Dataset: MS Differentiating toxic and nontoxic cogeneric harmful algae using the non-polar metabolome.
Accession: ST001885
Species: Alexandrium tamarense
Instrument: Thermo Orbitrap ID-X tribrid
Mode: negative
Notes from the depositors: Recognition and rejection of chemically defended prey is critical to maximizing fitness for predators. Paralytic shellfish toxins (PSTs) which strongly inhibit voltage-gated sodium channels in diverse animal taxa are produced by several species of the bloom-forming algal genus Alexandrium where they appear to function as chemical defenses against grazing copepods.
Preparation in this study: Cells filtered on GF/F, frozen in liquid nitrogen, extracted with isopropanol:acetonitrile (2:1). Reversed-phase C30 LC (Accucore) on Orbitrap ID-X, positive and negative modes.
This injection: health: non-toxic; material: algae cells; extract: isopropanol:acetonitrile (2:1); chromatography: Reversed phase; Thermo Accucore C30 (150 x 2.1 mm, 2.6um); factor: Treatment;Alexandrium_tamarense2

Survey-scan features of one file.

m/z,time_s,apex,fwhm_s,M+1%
421.369,157,1.5e5,4,-
853.580,157,1.4e5,7,-
678.495,157,7.1e5,4,47
595.494,157,6.9e5,8,34
159.975,157,6.5e5,4,-
459.363,157,6.5e5,3,-
475.328,157,6.3e5,3,-
895.554,157,4.9e5,6,61
569.478,157,4.9e5,4,28
607.494,157,4.8e5,4,-
451.380,157,4.5e5,4,47
547.377,157,4.3e5,3,-
693.437,157,3.9e5,6,45
299.259,157,3.9e5,3,-
597.473,157,3.7e5,3,-
555.462,157,3.6e5,6,38
651.520,157,3.5e5,4,48
718.466,157,3.2e5,4,-
655.396,157,3.1e5,4,-
499.322,157,3.1e5,3,-
917.552,157,3.1e5,5,-
665.536,157,3.0e5,10,63
641.381,157,3.0e5,4,-
693.531,157,2.9e5,4,-
483.443,157,2.9e5,3,-
639.447,157,2.8e5,7,-
666.495,157,2.8e5,3,-
667.552,157,2.8e5,4,-
539.469,157,2.7e5,4,-
654.450,157,2.5e5,2,-
293.176,157,2.5e5,12,-
367.321,157,2.4e5,3,-
723.578,157,2.3e5,4,-
563.468,157,2.3e5,4,-
911.586,157,2.1e5,4,-
1365.976,157,2.0e5,15,-
721.562,157,2.0e5,6,-
709.562,157,2.0e5,19,-
611.525,157,2.0e5,8,-
651.557,157,1.9e5,6,-
779.604,157,1.8e5,3,-
739.480,157,1.8e5,9,-
663.520,157,1.8e5,16,-
653.376,157,1.7e5,4,-
669.531,157,1.7e5,4,-
762.393,157,1.5e5,2,-
793.584,157,1.4e5,9,-
411.348,158,8.5e5,3,-
761.466,158,7.4e5,6,46
687.448,158,7.0e5,3,-
761.488,158,6.3e5,3,-
715.660,158,6.1e5,2,-
705.458,158,5.9e5,7,49
681.458,158,5.5e5,10,48
623.489,158,5.5e5,6,59
537.417,158,5.2e5,3,-
356.158,158,5.1e5,3,-
835.500,158,5.1e5,4,60
535.438,158,5.0e5,4,-
425.400,158,4.9e5,3,33
507.443,158,4.9e5,4,37
469.390,158,4.6e5,4,-
967.568,158,4.5e5,4,92
923.541,158,4.4e5,4,-
524.441,158,4.3e5,9,-
637.505,158,4.3e5,4,52
883.591,158,4.2e5,6,77
625.505,158,4.2e5,5,39
477.344,158,4.2e5,3,-
439.391,158,4.1e5,3,-
505.427,158,4.0e5,3,-
1009.209,158,3.8e5,2,-
859.501,158,3.7e5,5,80
772.477,158,3.7e5,3,-
583.494,158,3.7e5,4,-
682.490,158,3.6e5,4,-
631.458,158,3.6e5,3,-
685.407,158,3.4e5,4,-
949.557,158,3.4e5,3,-
707.420,158,3.4e5,2,-
808.522,158,3.4e5,3,-
922.497,158,3.2e5,3,-
367.285,158,3.1e5,4,-
773.440,158,3.1e5,13,56
621.510,158,3.1e5,5,-
523.474,158,3.0e5,9,-
751.573,158,3.0e5,3,-
649.505,158,2.8e5,4,-
610.477,158,2.7e5,3,-
637.541,158,2.7e5,3,-
381.337,158,2.7e5,4,-
635.393,158,2.7e5,3,-
679.551,158,2.6e5,3,-
765.589,158,2.5e5,4,-
594.481,158,2.5e5,4,-
799.456,158,2.4e5,8,-
711.541,158,2.4e5,3,-
771.469,158,2.4e5,9,-
717.435,158,2.4e5,5,-
673.408,158,2.4e5,5,-
621.437,158,2.3e5,3,-
745.446,158,2.2e5,5,-
639.520,158,2.2e5,5,-
649.541,158,2.2e5,3,-
637.432,158,2.2e5,5,-
897.504,158,2.1e5,6,84
697.526,158,2.0e5,3,-
738.467,158,2.0e5,10,-
661.468,158,2.0e5,2,-
694.490,158,2.0e5,5,-
828.549,158,2.0e5,6,-
160.974,158,1.9e5,5,-
886.554,158,1.8e5,3,-
775.456,158,1.8e5,15,-
496.365,158,1.8e5,4,-
637.447,158,1.8e5,4,-
655.515,158,1.5e5,4,-
795.599,158,1.5e5,9,-
843.490,158,1.5e5,7,-
855.486,158,1.5e5,7,-
696.508,158,1.4e5,9,-
605.478,158,1.4e5,14,-
777.589,158,1.4e5,3,-
437.364,158,7.0e5,9,35
658.472,158,6.1e5,3,60
723.484,158,5.7e5,3,51
711.448,158,5.5e5,3,50
667.479,158,5.0e5,4,49
609.510,158,4.9e5,6,48
698.521,158,4.6e5,4,49
919.546,158,4.5e5,5,55
656.456,158,4.5e5,3,-
929.524,158,4.3e5,2,-
807.451,158,4.0e5,3,-
825.472,158,3.9e5,2,55
680.474,158,3.8e5,9,-
653.463,158,3.4e5,4,-
585.400,158,3.4e5,5,-
231.932,158,3.3e5,4,-
635.525,158,2.9e5,6,-
683.474,158,2.7e5,4,-
716.451,158,2.6e5,4,-
707.474,158,2.4e5,8,-
684.506,158,2.3e5,8,64
771.425,158,2.2e5,5,-
580.466,158,2.1e5,9,-
566.487,158,1.9e5,9,-
903.536,158,1.7e5,8,-
787.480,158,1.4e5,6,-
654.495,159,5.9e5,2,-
173.435,159,4.9e5,6,-
597.391,159,4.6e5,4,-
785.485,159,3.5e5,5,-
738.516,159,2.7e5,4,-
969.508,159,2.0e5,3,-
635.453,159,1.9e5,4,-
879.559,159,1.4e5,6,-
1089.511,159,8.0e5,5,86
255.233,159,5.7e5,5,-
992.522,159,5.5e5,4,84
869.452,159,4.0e5,3,-
984.260,159,1.9e5,3,-
929.528,160,7.7e5,3,58
1185.768,160,4.3e5,3,-
724.420,160,2.2e5,5,-
966.918,160,1.9e5,3,-
1651.956,160,1.8e5,3,-
681.478,160,1.7e5,8,-
783.436,160,5.1e5,4,43
927.634,160,4.9e5,4,48
913.601,160,4.9e5,6,43
688.453,160,2.8e5,6,-
749.433,160,1.6e5,3,-
883.467,161,5.9e5,3,39
902.549,161,4.7e5,4,58
672.488,161,2.9e5,4,-
700.500,161,1.6e5,8,-
897.606,161,1.4e5,3,-
891.657,161,5.7e5,3,57
465.305,161,4.9e5,4,25
479.339,162,7.3e5,4,41
281.249,162,6.4e5,4,-
769.466,162,3.8e5,4,46
801.516,162,2.4e5,5,47
382.174,162,2.3e5,3,-
782.488,162,1.8e5,6,-
662.464,162,1.8e5,6,-
686.503,162,1.6e5,6,-
1044.524,163,5.7e5,7,-
838.605,163,3.4e5,3,45
903.657,163,1.6e5,3,-
1022.658,163,9.5e5,3,55
839.520,163,8.9e5,3,44
522.381,163,7.7e5,4,41
1303.670,163,5.1e5,3,65
1165.617,163,4.5e5,4,69
733.490,163,3.5e5,10,-
1017.472,163,3.5e5,4,56
405.299,163,3.2e5,2,-
652.479,163,3.0e5,5,-
173.436,163,2.7e5,6,-
665.406,163,2.6e5,2,-
774.574,163,2.4e5,3,-
576.430,163,2.0e5,4,-
917.440,163,1.9e5,2,-
805.490,163,1.8e5,4,-
687.506,163,1.8e5,3,-
431.299,163,1.5e5,2,-
867.559,163,1.5e5,4,-
719.453,164,9.3e5,8,45
411.348,164,8.8e5,8,35
637.468,164,7.9e5,3,46
670.472,164,6.6e5,3,38
774.516,164,6.4e5,3,44
853.478,164,6.3e5,3,47
905.531,164,6.2e5,4,55
695.453,164,5.2e5,7,38
437.400,164,5.2e5,4,31
671.452,164,4.5e5,3,42
836.508,164,3.7e5,3,50
731.474,164,3.4e5,11,-
369.337,164,3.3e5,3,-
607.494,164,3.0e5,6,43
577.483,164,3.0e5,4,35
809.449,164,3.0e5,4,58
649.408,164,3.0e5,2,-
527.396,164,2.4e5,3,-
859.577,164,2.4e5,8,-
457.298,164,2.3e5,3,-
497.458,164,2.3e5,4,-
622.505,164,2.3e5,3,-
742.467,164,2.0e5,4,-
653.463,164,1.9e5,6,-
381.337,164,1.8e5,3,-
709.421,164,1.8e5,4,-
452.383,164,1.8e5,9,-
510.425,164,1.5e5,4,-
658.482,164,6.8e5,3,42
855.595,164,6.5e5,4,55
837.548,164,6.2e5,3,50
609.510,164,5.1e5,9,40
780.521,164,4.9e5,2,56
339.290,164,4.3e5,3,-
870.454,164,4.0e5,3,43
341.269,164,3.6e5,3,-
785.452,164,3.3e5,3,59
507.443,164,3.3e5,4,52
757.490,164,2.8e5,6,-
631.458,164,2.8e5,3,-
439.416,164,2.7e5,4,-
637.386,164,2.7e5,5,46
685.490,164,2.6e5,4,-
684.488,164,2.6e5,4,-
663.484,164,2.2e5,4,-
790.498,164,2.1e5,9,-
1046.537,164,1.9e5,3,-
293.176,164,1.6e5,8,-
520.366,164,1.5e5,3,-
697.526,164,1.4e5,6,-
624.529,164,1.4e5,18,-
635.416,164,1.4e5,7,-
876.585,165,9.4e5,7,57
738.457,165,9.4e5,3,40
1131.754,165,3.8e5,3,-
757.466,165,3.6e5,3,-
587.431,165,3.5e5,4,59
989.548,165,3.5e5,4,57
873.504,165,3.2e5,4,-
699.423,165,3.1e5,4,60
887.541,165,2.6e5,7,52
765.604,165,2.5e5,2,-
1023.224,165,2.0e5,4,-
682.472,165,2.0e5,3,-
701.485,165,1.7e5,6,-
679.515,165,1.5e5,7,-
927.617,165,1.4e5,2,-
507.222,165,8.8e5,4,-
1744.015,165,5.9e5,3,101
759.482,165,2.3e5,3,-
1031.811,165,1.5e5,3,-
580.502,165,1.4e5,7,-
675.424,165,1.3e5,4,-
861.593,166,6.5e5,7,27
815.598,166,6.1e5,2,58
697.407,166,3.2e5,6,43
851.564,166,2.4e5,7,63
739.470,166,2.2e5,7,-
443.273,166,1.9e5,3,-
835.536,166,1.5e5,3,-
765.459,166,8.8e5,3,-
783.506,166,5.4e5,6,72
858.574,166,4.4e5,7,-
897.569,166,4.0e5,6,57
857.506,166,3.6e5,5,55
713.464,166,2.5e5,4,50
835.467,166,2.3e5,6,83
818.083,166,2.1e5,3,-
1363.846,166,1.9e5,2,93
1565.964,166,1.7e5,12,-
1627.056,166,1.7e5,2,-
1940.229,166,1.6e5,3,-
711.488,166,1.6e5,3,-
924.450,166,1.5e5,3,-
1722.010,166,1.5e5,3,-
273.187,166,1.5e5,4,-
682.526,167,6.2e5,5,38
735.436,167,3.0e5,4,-
1531.924,167,2.8e5,3,55
804.925,167,2.3e5,3,-
1028.793,167,1.8e5,2,-
991.519,167,1.7e5,4,-
765.444,167,1.6e5,4,-
1141.618,168,2.0e5,4,-
641.417,168,1.5e5,7,-
480.370,168,6.8e5,3,26
656.466,168,3.3e5,4,60
457.402,168,2.9e5,4,-
710.485,168,2.7e5,7,-
1013.548,168,2.4e5,3,-
783.436,168,2.4e5,4,36
821.553,168,2.3e5,3,-
866.470,168,2.1e5,4,65
1069.536,168,1.9e5,5,-
795.543,168,1.8e5,3,-
924.585,168,1.8e5,2,-
800.533,168,1.6e5,3,-
923.447,168,1.6e5,4,-
727.500,168,1.5e5,5,-
620.489,168,1.5e5,4,-
563.468,168,1.4e5,8,-
688.451,168,1.4e5,3,-
591.499,168,1.4e5,7,-
780.473,169,9.5e5,3,54
835.525,169,6.6e5,4,41
649.468,169,6.2e5,3,33
299.099,169,2.3e5,3,-
697.468,169,2.2e5,6,-
759.506,169,1.8e5,9,-
847.521,169,1.8e5,3,-
892.660,169,1.8e5,3,-
482.430,169,1.7e5,4,-
563.504,169,1.6e5,4,-
355.019,169,1.5e5,8,-
878.591,169,1.4e5,7,-
549.490,169,1.4e5,4,-
541.412,169,7.9e5,3,-
451.380,169,6.1e5,4,-
689.464,169,4.8e5,6,-
833.509,169,4.7e5,4,50
683.474,169,4.3e5,5,40
734.483,169,4.3e5,3,44
702.480,169,3.5e5,3,41
667.422,169,3.4e5,3,47
637.432,169,3.0e5,4,35
561.416,169,2.6e5,4,44
483.406,169,1.8e5,9,-
621.437,169,1.7e5,14,-
691.478,169,1.4e5,8,-
862.548,170,7.5e5,2,55
715.418,170,4.2e5,3,40
1771.033,170,4.0e5,2,-
665.463,170,2.5e5,2,-
733.469,170,2.0e5,6,-
837.483,170,1.4e5,3,-
967.665,170,8.7e5,4,49
634.469,170,4.9e5,4,-
635.472,170,3.5e5,3,-
734.493,170,1.5e5,15,60
732.479,170,1.4e5,13,-
756.527,171,3.4e5,4,55
1118.545,171,3.2e5,6,-
669.514,171,2.6e5,4,-
650.464,171,2.1e5,4,-
957.559,171,9.0e5,4,61
881.575,171,3.2e5,4,62
788.486,171,2.6e5,4,-
993.682,171,2.2e5,2,-
807.908,171,1.5e5,3,-
1850.124,171,1.4e5,3,-
883.474,172,8.5e5,6,-
767.474,172,4.2e5,6,65
957.541,172,2.3e5,3,85
1535.955,172,1.9e5,3,-
994.577,172,1.8e5,3,-
1916.128,173,7.7e5,4,109
861.483,173,7.4e5,3,44
173.436,173,4.0e5,5,-
1726.039,173,3.8e5,4,121
590.446,173,3.7e5,4,33
1117.542,173,3.7e5,6,-
1491.919,173,2.6e5,2,99
820.123,173,2.5e5,4,-
1020.554,173,2.4e5,4,-
806.917,173,2.4e5,5,-
767.462,173,2.1e5,6,-
672.461,173,2.1e5,4,-
1682.004,173,1.6e5,3,-
1119.547,173,1.5e5,4,-
275.202,173,1.4e5,3,-
563.431,173,5.8e5,4,35
